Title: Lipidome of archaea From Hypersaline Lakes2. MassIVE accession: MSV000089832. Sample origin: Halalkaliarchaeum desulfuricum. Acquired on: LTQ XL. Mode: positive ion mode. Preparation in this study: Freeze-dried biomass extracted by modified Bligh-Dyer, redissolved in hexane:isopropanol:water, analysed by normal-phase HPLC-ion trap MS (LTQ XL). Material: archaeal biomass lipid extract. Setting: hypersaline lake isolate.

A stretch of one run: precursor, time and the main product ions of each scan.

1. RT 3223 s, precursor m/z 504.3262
221.271 12
229.766 8
277.273 7
315.076 7
320.694 10
356.093 9
384.214 13
404.760 7
409.241 56
415.252 30
484.147 8
492.566 14
493.393 100
502.367 22

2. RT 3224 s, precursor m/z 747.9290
177.122 20
221.111 23
229.802 19
265.153 17
273.864 21
295.707 17
355.817 18
377.777 16
613.135 80
614.161 20
694.941 17
717.357 19
738.184 91
739.277 100

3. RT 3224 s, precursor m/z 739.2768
177.230 32
243.028 31
251.824 78
356.227 35
385.265 30
398.767 36
421.948 30
442.700 39
604.959 37
612.983 100
613.663 35
694.253 40
715.963 29
723.574 45

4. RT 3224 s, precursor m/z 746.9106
177.205 32
221.202 38
265.253 33
309.264 31
317.717 24
341.381 24
355.793 37
378.001 37
385.376 30
612.924 100
613.677 63
695.224 40
717.252 48
738.278 92

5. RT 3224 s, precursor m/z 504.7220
221.203 9
251.731 8
277.129 9
291.285 15
320.818 9
356.033 7
384.265 10
409.268 61
414.960 61
492.742 33
493.452 100
497.173 9
498.563 29
502.446 38

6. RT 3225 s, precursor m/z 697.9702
251.720 12
327.792 16
329.332 9
350.012 10
360.444 11
371.908 10
590.954 23
591.644 14
645.194 12
667.282 9
679.499 27
680.709 13
681.678 13
689.174 100

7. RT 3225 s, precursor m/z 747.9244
177.227 17
221.180 23
251.798 20
273.910 22
355.967 17
378.072 19
385.371 17
613.207 57
614.127 17
694.996 19
717.335 19
737.997 59
738.929 100
739.772 30

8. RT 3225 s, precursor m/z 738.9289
221.269 26
356.127 22
376.695 16
377.816 21
398.827 21
420.729 17
591.482 16
612.911 100
613.638 40
672.501 38
694.696 23
716.525 31
717.310 25
723.549 35

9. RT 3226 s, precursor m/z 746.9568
177.215 18
221.208 38
265.226 17
273.868 30
282.355 15
309.283 18
341.360 18
355.683 25
377.770 21
613.135 100
696.012 17
717.285 30
737.998 49
738.845 42

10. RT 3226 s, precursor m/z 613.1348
177.127 21
207.896 17
222.270 19
251.821 29
273.973 30
295.232 26
494.120 18
515.818 15
529.169 19
560.500 44
568.977 61
569.616 16
591.310 62
604.664 100

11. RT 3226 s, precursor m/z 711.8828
221.261 13
229.848 13
251.814 12
273.696 12
385.943 12
591.172 41
692.327 24
693.073 15
693.890 31
694.680 33
695.647 14
700.921 52
701.760 65
703.152 100

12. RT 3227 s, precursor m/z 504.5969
221.245 12
251.783 10
276.985 15
305.953 12
320.717 19
384.312 13
404.710 10
409.085 71
409.817 17
414.930 83
493.384 100
494.304 10
498.353 37
502.380 43

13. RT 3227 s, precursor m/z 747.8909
177.093 14
207.756 11
221.279 16
229.825 11
251.815 11
273.800 18
309.203 10
356.054 12
399.356 10
613.179 68
614.111 20
694.892 14
738.314 100
739.272 64

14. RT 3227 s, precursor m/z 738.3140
207.770 18
221.052 30
295.678 29
355.100 38
355.887 14
397.447 16
420.119 15
573.458 14
612.888 100
613.690 21
647.099 14
696.579 20
716.465 22
723.548 19

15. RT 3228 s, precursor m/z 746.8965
177.176 24
221.152 23
251.793 25
273.726 25
295.746 28
309.271 21
353.234 18
377.689 24
399.930 18
613.236 100
695.218 23
717.028 19
737.993 38
738.970 45

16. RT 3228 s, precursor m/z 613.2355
133.134 44
207.828 100
221.152 56
251.876 34
265.165 32
317.751 52
427.748 44
441.674 26
494.651 74
546.856 46
569.178 79
591.318 75
595.982 30
604.539 75

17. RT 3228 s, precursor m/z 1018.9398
925.542 49
926.479 8
956.341 11
982.894 28
983.570 32
988.657 100
989.740 35
990.747 8
998.494 7
999.706 9
1000.525 9
1002.784 6
1010.978 9
1016.781 21

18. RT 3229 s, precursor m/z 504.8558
229.765 9
251.812 9
277.095 10
335.345 9
349.914 12
378.096 8
384.308 13
409.215 76
414.970 100
492.991 99
493.740 49
497.116 8
498.429 68
502.357 39

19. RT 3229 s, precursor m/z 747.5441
177.159 11
221.116 16
229.774 15
251.784 12
265.152 11
273.975 13
295.803 12
399.908 12
613.163 64
614.092 12
695.124 17
716.846 15
738.251 100
739.248 43

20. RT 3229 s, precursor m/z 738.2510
199.215 14
251.848 32
265.279 13
339.044 16
376.669 35
521.646 14
553.521 16
594.244 18
597.235 18
613.092 100
651.300 15
685.089 14
694.145 35
726.662 19

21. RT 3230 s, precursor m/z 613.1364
207.937 33
251.771 50
295.776 35
309.324 28
317.775 32
325.837 11
327.283 11
426.932 30
480.950 15
560.309 18
569.236 18
591.217 100
592.214 10
604.749 30

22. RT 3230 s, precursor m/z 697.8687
221.187 13
251.883 16
265.177 14
273.895 15
327.658 12
349.777 14
591.158 58
592.254 13
667.218 14
679.258 32
680.432 22
681.546 18
689.051 100
689.701 42

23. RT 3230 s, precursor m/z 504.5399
221.170 11
277.055 15
291.306 15
305.962 11
350.114 14
383.846 11
409.235 70
414.713 64
415.494 20
492.528 27
493.324 100
498.070 15
498.699 13
502.399 40

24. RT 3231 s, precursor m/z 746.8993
177.202 27
221.125 33
251.786 37
265.065 20
273.695 18
309.253 18
377.786 21
613.189 100
614.170 17
694.225 21
695.304 19
716.973 19
738.249 66
739.280 19

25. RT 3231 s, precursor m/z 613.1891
133.148 53
177.192 25
221.116 87
229.803 100
252.196 56
273.804 68
326.391 33
415.476 24
450.116 41
502.866 44
561.078 25
569.171 92
604.540 30
605.219 66

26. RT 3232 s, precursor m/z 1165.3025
353.208 14
618.471 17
705.448 33
1087.442 22
1131.008 31
1132.006 25
1132.874 29
1136.465 100
1137.460 12
1139.227 22
1140.670 12
1146.136 18
1147.151 18
1160.973 12

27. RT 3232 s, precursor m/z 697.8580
221.243 14
273.838 14
350.048 17
371.783 17
393.962 18
591.191 54
592.173 11
645.805 11
667.276 18
679.401 28
680.396 22
681.328 16
688.950 100
689.749 54

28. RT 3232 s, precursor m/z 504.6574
229.866 13
251.788 12
273.876 11
277.038 18
305.997 16
320.688 28
344.324 8
350.051 16
384.340 15
409.232 71
414.920 100
492.794 89
498.287 44
502.386 43

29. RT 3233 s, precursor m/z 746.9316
177.223 15
221.203 22
229.750 19
251.823 27
265.224 15
273.764 19
309.349 16
378.071 14
613.158 77
695.298 18
716.866 19
730.296 14
738.255 100
739.155 17

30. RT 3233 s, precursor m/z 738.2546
251.738 92
273.742 91
354.978 38
377.101 48
399.052 45
464.776 27
540.023 39
559.405 43
560.938 29
612.914 100
694.310 87
695.168 28
716.322 36
723.473 28

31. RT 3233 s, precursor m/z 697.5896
177.206 23
221.248 22
229.875 14
265.302 16
305.972 15
329.316 17
349.920 26
591.191 86
592.104 31
667.328 22
679.461 37
680.374 21
688.991 100
689.697 58

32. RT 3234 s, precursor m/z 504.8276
273.842 10
276.998 16
291.236 14
306.088 15
350.057 18
356.004 10
384.276 17
409.170 70
414.920 100
492.557 42
493.299 95
494.382 12
498.337 66
502.400 44

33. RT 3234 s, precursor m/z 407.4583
360.406 100
361.443 23
391.453 1

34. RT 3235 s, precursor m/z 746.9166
177.164 26
221.108 26
265.259 23
273.901 24
309.258 17
354.793 15
355.709 15
376.967 18
398.787 16
613.212 92
614.091 15
716.965 15
738.198 100
739.256 17

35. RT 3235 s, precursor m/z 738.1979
221.115 14
251.980 41
327.330 23
367.360 14
427.790 14
471.943 24
480.973 14
485.207 15
613.099 100
617.795 20
641.168 29
647.477 14
680.637 18
694.797 15

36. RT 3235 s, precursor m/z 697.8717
177.176 11
221.282 13
328.031 18
329.344 11
349.751 11
591.096 37
592.210 14
645.671 11
667.267 14
679.374 25
680.292 13
681.364 14
689.055 100
689.691 39

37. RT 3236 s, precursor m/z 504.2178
221.161 11
276.916 18
291.297 20
314.984 9
320.724 29
350.026 14
384.111 16
409.102 73
409.934 13
414.804 78
492.263 34
493.164 100
498.173 13
502.431 35

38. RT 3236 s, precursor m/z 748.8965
177.103 8
221.088 10
251.853 10
265.207 7
273.701 9
295.733 8
353.197 6
613.154 34
614.154 10
716.476 8
729.015 8
737.943 100
738.585 61
739.345 84

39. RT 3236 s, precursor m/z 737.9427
177.061 22
221.186 17
229.747 26
251.775 32
354.915 17
376.700 22
385.444 14
550.464 15
604.510 24
613.117 100
614.026 22
694.056 26
694.745 18
716.207 32

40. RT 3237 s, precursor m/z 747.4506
221.122 13
265.203 10
273.814 12
309.323 9
354.877 8
377.157 11
383.359 8
612.938 28
613.652 24
694.396 14
716.183 12
729.586 9
738.189 100
739.246 20

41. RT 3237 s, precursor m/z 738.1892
251.802 14
273.725 18
282.339 11
295.912 20
316.800 13
326.340 14
354.853 17
472.901 10
515.827 19
574.719 16
604.590 18
613.082 100
694.185 38
716.244 12

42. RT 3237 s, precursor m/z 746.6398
177.138 21
221.096 41
265.176 27
295.821 21
309.241 17
326.304 19
339.393 33
377.020 17
613.191 100
694.272 28
716.293 20
717.293 20
738.004 56
738.755 37

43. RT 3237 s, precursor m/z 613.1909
133.150 62
177.085 24
221.202 57
229.872 100
243.190 39
251.902 89
273.724 50
419.341 28
515.507 28
537.879 36
568.979 27
570.037 33
591.123 58
604.833 78

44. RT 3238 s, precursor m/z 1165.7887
537.463 9
618.500 12
705.409 10
1087.818 10
1092.734 7
1114.254 23
1132.226 100
1132.913 25
1136.666 71
1137.611 13
1144.771 12
1154.101 8
1158.103 7
1163.045 8

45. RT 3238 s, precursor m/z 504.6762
221.233 13
251.744 13
277.197 12
291.315 21
305.980 16
315.046 12
320.784 28
350.032 20
409.089 79
414.852 100
492.461 61
493.344 81
498.244 62
502.386 37

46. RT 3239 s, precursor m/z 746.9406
177.099 21
221.226 32
229.740 20
265.231 19
273.719 22
339.322 23
354.920 25
398.766 20
613.138 100
694.835 21
716.439 21
729.339 19
737.993 78
738.736 55

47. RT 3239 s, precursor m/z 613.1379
208.212 32
229.736 41
309.197 36
326.142 30
340.316 41
486.212 39
516.551 31
546.382 36
551.424 37
569.220 98
582.994 36
591.111 56
592.094 46
604.651 100

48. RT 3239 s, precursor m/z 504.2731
276.946 23
291.327 28
306.102 26
320.684 34
350.148 20
384.179 22
409.126 71
409.812 21
414.773 100
415.501 17
492.533 77
493.279 62
498.207 25
502.432 40

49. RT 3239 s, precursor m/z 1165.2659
618.455 20
1088.747 19
1110.437 15
1115.764 25
1131.798 44
1132.467 49
1133.468 16
1136.116 69
1136.846 100
1137.750 16
1141.060 18
1146.216 14
1155.610 17
1162.284 20

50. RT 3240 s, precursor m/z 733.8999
221.226 37
251.745 22
295.870 22
313.346 25
342.023 27
357.263 31
363.839 26
385.942 29
613.077 96
703.085 30
715.498 69
716.689 29
725.018 100
725.835 46

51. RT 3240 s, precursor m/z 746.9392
177.216 20
221.282 28
273.852 22
295.833 16
309.231 17
355.081 24
377.029 18
613.102 100
614.148 16
694.675 22
716.331 34
729.650 20
738.099 93
738.820 35

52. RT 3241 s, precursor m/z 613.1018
221.182 99
251.874 92
265.131 100
283.197 33
287.315 60
309.289 95
331.332 41
339.930 45
361.086 29
515.994 89
560.476 31
569.056 45
590.960 63
604.466 88

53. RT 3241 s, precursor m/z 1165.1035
537.344 20
618.347 25
620.390 16
705.498 37
1083.713 23
1087.594 64
1115.565 26
1132.740 46
1136.283 100
1137.278 38
1140.192 16
1144.151 17
1154.294 16
1163.095 22

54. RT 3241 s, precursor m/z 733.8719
177.153 16
221.146 18
265.129 15
273.954 23
341.936 18
357.283 16
386.099 18
613.098 60
614.203 15
681.196 17
702.904 15
715.569 23
716.459 26
725.185 100

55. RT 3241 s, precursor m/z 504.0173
251.781 15
277.026 17
291.282 20
306.039 21
315.102 16
320.735 37
350.016 18
384.169 21
409.110 88
409.797 17
414.782 100
492.399 43
493.094 78
498.135 14

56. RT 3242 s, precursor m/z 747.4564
177.207 11
221.238 15
229.761 8
251.723 9
273.774 10
339.327 11
354.904 9
612.923 22
613.671 26
694.809 11
716.188 12
729.547 10
738.280 100
739.221 13

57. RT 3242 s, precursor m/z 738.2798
177.168 17
221.192 10
273.961 10
339.688 10
354.751 15
383.386 14
399.049 10
427.783 11
509.040 10
596.376 13
603.347 9
613.008 100
694.152 26
716.143 19

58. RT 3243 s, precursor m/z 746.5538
177.139 19
221.224 28
229.793 21
265.201 15
273.766 18
309.235 17
339.162 15
376.963 22
613.130 100
694.241 34
716.092 23
717.190 16
729.362 13
738.203 83

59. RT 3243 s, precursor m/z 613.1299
200.226 23
229.925 48
243.186 38
353.418 33
397.419 37
450.006 81
470.539 31
547.176 21
560.353 21
569.356 85
582.665 44
590.942 70
591.559 80
604.627 100

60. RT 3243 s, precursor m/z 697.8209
221.154 10
273.810 9
327.680 11
329.311 8
349.992 11
591.148 39
645.281 10
667.748 10
678.318 16
679.516 20
680.727 12
681.641 10
688.138 9
689.147 100
